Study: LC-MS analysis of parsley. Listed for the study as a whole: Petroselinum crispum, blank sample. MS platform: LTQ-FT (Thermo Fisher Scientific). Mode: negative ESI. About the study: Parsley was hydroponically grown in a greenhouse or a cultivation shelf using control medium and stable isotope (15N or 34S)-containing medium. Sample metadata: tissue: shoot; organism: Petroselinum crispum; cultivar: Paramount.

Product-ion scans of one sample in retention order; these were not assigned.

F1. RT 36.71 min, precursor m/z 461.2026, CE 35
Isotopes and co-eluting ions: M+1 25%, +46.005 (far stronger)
[191.135,7%], [233.057,24%], [293.047,100%], [299.235,5%], [329.229,3%], [341.245,3%], [415.162,4%], [443.226,12%]

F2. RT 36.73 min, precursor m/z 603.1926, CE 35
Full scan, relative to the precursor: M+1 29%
[413.257,15%], [431.164,100%], [585.353,17%]

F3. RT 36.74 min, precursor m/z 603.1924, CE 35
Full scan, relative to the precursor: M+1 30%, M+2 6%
[413.225,12%], [431.254,100%], [465.290,3%], [585.229,18%]

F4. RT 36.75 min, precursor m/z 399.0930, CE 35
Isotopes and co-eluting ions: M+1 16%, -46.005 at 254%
[180.019,15%], [190.928,15%], [195.081,42%], [238.838,8%], [240.963,11%], [267.141,10%], [291.200,14%], [336.894,6%], [339.020,36%], [352.349,100%], [355.202,6%], [357.144,19%], [358.155,13%], [370.904,13%], [380.133,6%], [381.348,6%]

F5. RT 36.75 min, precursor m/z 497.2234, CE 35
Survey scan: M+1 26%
[156.951,6%], [160.997,7%], [173.137,41%], [174.963,8%], [275.083,34%], [289.126,26%], [317.359,4%], [321.285,21%], [335.137,100%], [379.334,10%], [417.201,6%], [437.362,20%], [451.413,5%], [453.292,29%], [461.244,48%], [478.977,19%]

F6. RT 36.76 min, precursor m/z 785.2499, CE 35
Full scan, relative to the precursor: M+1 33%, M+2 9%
[283.291,5%], [284.173,20%], [285.110,42%], [297.061,4%], [299.236,28%], [309.261,4%], [327.194,22%], [353.145,50%], [357.316,10%], [361.363,5%], [397.451,5%], [430.869,9%], [437.120,4%], [438.335,6%], [591.127,4%], [593.383,5%], [609.287,100%], [623.471,9%], [637.305,3%], [647.257,4%], [659.046,6%], [663.497,5%], [664.928,3%], [697.324,5%], [723.266,5%], [725.511,4%], [736.992,5%], [739.093,9%], [741.251,40%], [757.193,4%], [766.872,8%], [767.515,9%]

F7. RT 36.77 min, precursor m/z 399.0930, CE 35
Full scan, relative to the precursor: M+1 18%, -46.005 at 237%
[191.101,16%], [193.095,73%], [217.882,12%], [229.953,22%], [237.166,76%], [309.123,37%], [312.315,9%], [313.300,17%], [352.334,100%], [357.109,48%], [371.391,44%], [381.171,38%]

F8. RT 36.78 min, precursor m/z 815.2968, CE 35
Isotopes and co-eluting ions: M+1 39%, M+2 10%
[284.276,8%], [285.077,28%], [299.340,6%], [338.101,6%], [345.246,6%], [352.843,25%], [378.275,7%], [381.185,6%], [460.150,6%], [477.419,7%], [485.372,7%], [491.384,6%], [555.259,6%], [575.239,7%], [609.306,100%], [610.381,21%], [611.375,10%], [638.054,10%], [639.617,14%], [649.059,6%], [670.434,7%], [675.679,7%], [699.518,9%], [705.159,6%], [712.380,13%], [727.345,6%], [739.323,6%], [767.193,14%], [770.448,10%], [771.206,16%], [778.244,9%], [782.486,7%], [783.955,10%], [792.724,8%], [797.008,18%], [797.655,14%]

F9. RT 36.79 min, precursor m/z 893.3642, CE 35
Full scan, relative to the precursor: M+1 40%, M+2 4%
[393.311,11%], [414.148,14%], [430.977,24%], [453.538,7%], [461.275,17%], [487.395,16%], [491.212,19%], [516.445,17%], [538.474,8%], [539.447,24%], [547.354,13%], [554.457,8%], [565.619,24%], [567.444,17%], [639.289,26%], [645.595,31%], [647.352,73%], [695.581,9%], [710.395,48%], [732.888,29%], [752.533,21%], [759.471,18%], [772.343,11%], [773.302,35%], [806.739,20%], [809.406,9%], [813.433,13%], [833.675,18%], [847.925,42%], [848.557,76%], [849.339,72%], [860.871,28%], [863.789,19%], [871.625,95%], [874.465,9%], [875.603,100%]

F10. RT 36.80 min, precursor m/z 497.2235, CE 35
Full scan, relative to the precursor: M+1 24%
[157.096,4%], [173.132,49%], [174.993,8%], [215.126,3%], [244.929,5%], [275.196,36%], [289.082,29%], [293.226,4%], [321.287,22%], [335.067,94%], [365.396,4%], [377.389,4%], [379.311,6%], [437.309,41%], [451.266,12%], [453.235,39%], [461.318,100%], [479.293,35%]

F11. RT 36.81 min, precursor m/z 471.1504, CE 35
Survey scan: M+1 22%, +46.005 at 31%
[162.812,3%], [253.012,9%], [263.105,100%], [307.148,8%], [309.165,9%], [339.064,4%], [355.383,4%], [375.133,4%], [399.338,6%], [409.221,4%], [413.403,7%], [424.885,35%], [427.349,21%], [429.288,5%], [435.370,9%], [444.419,5%], [453.287,15%]

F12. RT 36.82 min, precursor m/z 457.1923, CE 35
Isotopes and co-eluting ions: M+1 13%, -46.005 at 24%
[161.113,4%], [162.882,100%], [173.076,9%], [191.197,16%], [192.861,14%], [203.092,5%], [234.866,16%], [245.124,15%], [252.956,6%], [259.059,18%], [284.147,5%], [290.989,11%], [325.383,28%], [349.960,48%], [354.820,21%], [368.093,6%], [369.177,35%], [397.450,45%], [399.296,25%], [400.095,7%], [411.237,56%], [414.360,9%], [429.251,11%], [439.167,40%]

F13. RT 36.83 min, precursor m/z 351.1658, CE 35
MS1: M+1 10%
[161.046,3%], [291.292,4%], [305.265,100%], [306.979,13%], [323.103,4%], [332.189,9%], [333.226,7%]

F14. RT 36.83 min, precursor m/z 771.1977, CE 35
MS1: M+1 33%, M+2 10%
[285.045,8%], [306.217,52%], [314.082,13%], [315.273,25%], [391.091,99%], [427.399,54%], [435.402,15%], [440.212,8%], [463.811,28%], [494.366,16%], [499.170,13%], [521.518,17%], [563.232,15%], [581.100,6%], [589.312,6%], [609.221,50%], [624.498,22%], [625.383,9%], [626.466,23%], [627.542,21%], [631.336,7%], [643.044,12%], [650.130,10%], [651.586,9%], [682.741,21%], [683.572,22%], [684.984,15%], [686.270,49%], [711.683,18%], [718.564,13%], [725.121,20%], [727.082,100%], [737.268,53%], [740.605,8%], [752.369,16%], [753.459,40%]

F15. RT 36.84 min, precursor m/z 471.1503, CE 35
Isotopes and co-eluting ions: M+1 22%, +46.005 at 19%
[134.020,6%], [178.081,4%], [183.202,4%], [214.193,3%], [263.131,100%], [273.172,5%], [308.373,4%], [321.228,5%], [335.079,4%], [339.177,5%], [349.332,3%], [369.307,6%], [377.218,4%], [389.361,5%], [410.979,4%], [424.830,12%], [425.493,5%], [427.209,13%], [429.287,6%], [435.302,4%], [439.398,6%], [449.006,3%], [453.184,7%]

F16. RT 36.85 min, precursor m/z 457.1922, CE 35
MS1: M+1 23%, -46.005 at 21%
[162.998,12%], [253.086,3%], [341.230,3%], [411.328,100%], [439.199,4%]

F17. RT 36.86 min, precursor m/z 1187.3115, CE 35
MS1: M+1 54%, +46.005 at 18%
[406.979,9%], [592.116,17%], [617.233,33%], [836.506,10%], [1071.650,100%], [1154.477,7%], [1169.365,7%]

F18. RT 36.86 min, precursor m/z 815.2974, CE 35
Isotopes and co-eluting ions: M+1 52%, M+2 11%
[257.225,7%], [283.254,8%], [284.283,16%], [299.286,9%], [324.897,9%], [353.234,85%], [403.344,6%], [413.009,7%], [478.258,7%], [485.491,17%], [491.267,7%], [521.255,11%], [526.080,9%], [551.492,10%], [577.055,6%], [591.583,6%], [609.325,100%], [610.112,15%], [611.349,18%], [623.215,15%], [631.381,6%], [675.656,6%], [693.508,12%], [698.431,15%], [699.209,16%], [709.133,8%], [711.743,6%], [765.214,9%], [769.247,12%], [770.370,22%], [771.322,49%], [779.146,7%], [784.004,8%], [794.439,17%], [796.389,20%], [797.593,27%]

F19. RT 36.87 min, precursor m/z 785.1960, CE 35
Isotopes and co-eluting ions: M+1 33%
[267.008,6%], [283.969,32%], [285.135,33%], [299.123,23%], [327.177,17%], [339.162,6%], [357.150,6%], [383.265,3%], [591.345,6%], [609.328,100%], [659.287,6%], [675.375,3%], [767.336,3%]

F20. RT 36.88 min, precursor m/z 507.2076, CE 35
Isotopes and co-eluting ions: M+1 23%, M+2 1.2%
[461.248,100%]

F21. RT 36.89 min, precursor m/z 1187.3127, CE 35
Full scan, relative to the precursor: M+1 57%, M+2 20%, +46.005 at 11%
[650.455,19%], [694.397,23%], [756.919,24%], [852.411,50%], [921.620,100%], [986.173,71%], [1061.086,16%], [1124.489,17%], [1142.899,19%], [1144.524,66%]

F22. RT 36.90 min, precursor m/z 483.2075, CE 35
[174.878,4%], [307.306,9%], [321.254,6%], [351.248,7%], [423.323,10%], [437.266,100%], [439.445,3%], [464.558,6%], [465.379,17%]

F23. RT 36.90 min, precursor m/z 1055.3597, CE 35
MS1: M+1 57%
[552.105,48%], [617.205,87%], [619.184,17%], [696.248,6%], [731.294,21%], [793.056,9%], [839.515,23%], [878.733,60%], [893.345,12%], [920.017,59%], [949.454,24%], [968.227,61%], [993.988,48%], [1019.626,10%], [1024.521,91%], [1025.190,71%], [1037.317,100%]

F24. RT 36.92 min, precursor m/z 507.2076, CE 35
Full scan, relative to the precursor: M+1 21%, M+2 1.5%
[461.265,100%]

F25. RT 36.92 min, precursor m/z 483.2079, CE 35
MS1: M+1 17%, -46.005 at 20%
[160.989,3%], [259.198,4%], [307.176,16%], [321.265,9%], [351.351,9%], [423.299,7%], [437.305,100%], [465.257,11%]

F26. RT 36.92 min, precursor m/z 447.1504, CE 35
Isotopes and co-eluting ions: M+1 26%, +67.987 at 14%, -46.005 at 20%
[379.245,5%], [401.184,100%], [411.324,23%], [429.257,4%]

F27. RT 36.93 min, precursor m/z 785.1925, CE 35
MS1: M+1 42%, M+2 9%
[267.104,4%], [283.067,6%], [284.092,32%], [285.101,45%], [286.110,6%], [295.192,3%], [297.188,5%], [299.045,28%], [300.175,5%], [309.075,5%], [327.044,14%], [328.132,3%], [339.083,6%], [357.127,7%], [485.249,4%], [591.244,6%], [592.284,3%], [609.222,100%], [610.316,46%], [659.215,5%], [767.350,4%]

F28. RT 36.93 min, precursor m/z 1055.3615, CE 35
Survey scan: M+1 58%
[474.999,18%], [542.293,18%], [576.486,14%], [617.163,49%], [861.471,17%], [863.346,29%], [878.098,65%], [920.715,34%], [949.716,23%], [956.392,9%], [981.483,19%], [1003.411,31%], [1014.878,27%], [1024.728,17%], [1025.913,19%], [1036.735,100%], [1037.486,22%]

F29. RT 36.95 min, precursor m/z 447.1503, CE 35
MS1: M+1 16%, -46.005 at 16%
[401.213,100%]

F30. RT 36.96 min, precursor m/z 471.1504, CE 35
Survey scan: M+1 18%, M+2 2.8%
[160.805,10%], [196.251,4%], [254.007,25%], [262.978,29%], [264.240,100%], [280.966,9%], [283.030,6%], [288.014,6%], [306.150,71%], [330.888,17%], [334.360,5%], [343.320,12%], [350.093,11%], [352.179,29%], [353.151,56%], [354.995,6%], [358.372,7%], [362.446,7%], [367.341,3%], [383.313,8%], [385.280,6%], [404.190,5%], [410.393,6%], [426.101,39%], [427.397,7%], [428.156,27%], [433.137,7%], [435.509,3%], [442.510,6%], [444.342,10%], [454.269,51%]

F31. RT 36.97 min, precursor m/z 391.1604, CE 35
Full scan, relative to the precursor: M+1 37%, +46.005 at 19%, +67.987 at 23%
[331.166,22%], [345.174,100%], [349.328,7%]

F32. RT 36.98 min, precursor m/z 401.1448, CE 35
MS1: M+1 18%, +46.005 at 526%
[124.946,3%], [161.020,24%], [233.117,9%], [269.172,100%], [293.184,8%]

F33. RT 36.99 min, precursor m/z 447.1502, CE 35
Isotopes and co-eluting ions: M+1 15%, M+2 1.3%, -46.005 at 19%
[284.245,6%], [387.144,4%], [401.077,17%], [402.230,100%], [403.872,10%], [405.212,6%], [411.312,9%], [412.410,7%], [430.174,9%]

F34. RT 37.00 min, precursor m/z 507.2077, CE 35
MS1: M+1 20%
[172.999,22%], [193.143,3%], [215.195,7%], [222.999,3%], [281.036,4%], [300.219,4%], [309.297,3%], [311.031,3%], [315.341,3%], [317.110,5%], [329.241,10%], [333.245,28%], [335.356,9%], [337.298,5%], [345.231,4%], [347.218,21%], [363.269,6%], [375.105,7%], [380.380,16%], [391.159,4%], [429.267,4%], [447.331,3%], [449.155,57%], [449.777,4%], [462.021,14%], [463.365,100%], [464.371,4%], [465.270,53%], [480.196,7%], [491.141,91%], [491.762,4%]

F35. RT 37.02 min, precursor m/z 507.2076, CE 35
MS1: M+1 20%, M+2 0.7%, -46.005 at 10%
[461.226,100%], [462.266,93%]

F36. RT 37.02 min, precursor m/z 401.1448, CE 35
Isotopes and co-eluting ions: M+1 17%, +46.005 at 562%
[125.036,3%], [160.992,18%], [233.107,8%], [269.140,100%], [293.122,8%]

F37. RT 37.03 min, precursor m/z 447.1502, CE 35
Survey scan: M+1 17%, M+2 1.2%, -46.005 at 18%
[401.200,3%], [402.278,100%]

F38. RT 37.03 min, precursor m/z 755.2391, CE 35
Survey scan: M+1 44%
[255.062,5%], [282.884,5%], [284.156,32%], [285.094,36%], [293.309,5%], [297.186,4%], [299.145,17%], [309.202,5%], [327.132,15%], [339.174,8%], [351.275,7%], [353.105,64%], [357.175,4%], [369.127,4%], [375.266,6%], [547.154,4%], [562.452,3%], [591.338,7%], [593.301,5%], [609.305,100%], [629.231,4%], [633.237,3%], [659.480,4%], [663.903,4%], [688.581,4%], [692.252,7%], [710.354,6%], [711.387,24%], [737.491,16%]

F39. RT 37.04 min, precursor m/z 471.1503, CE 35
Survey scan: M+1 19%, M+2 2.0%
[157.067,4%], [163.046,18%], [210.168,6%], [211.232,9%], [221.238,12%], [222.950,8%], [254.143,16%], [259.230,3%], [263.217,45%], [264.267,10%], [267.200,10%], [290.306,6%], [306.117,36%], [307.130,18%], [309.333,34%], [325.331,20%], [335.148,7%], [353.225,18%], [362.120,7%], [363.298,6%], [367.303,9%], [368.202,5%], [369.174,5%], [379.046,6%], [381.864,9%], [395.873,5%], [424.204,13%], [425.216,33%], [426.414,70%], [427.313,35%], [428.206,100%], [444.450,8%], [453.391,6%], [454.212,56%], [455.355,11%]

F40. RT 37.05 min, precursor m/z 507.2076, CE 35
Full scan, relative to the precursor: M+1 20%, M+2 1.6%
[461.337,48%], [462.359,100%]
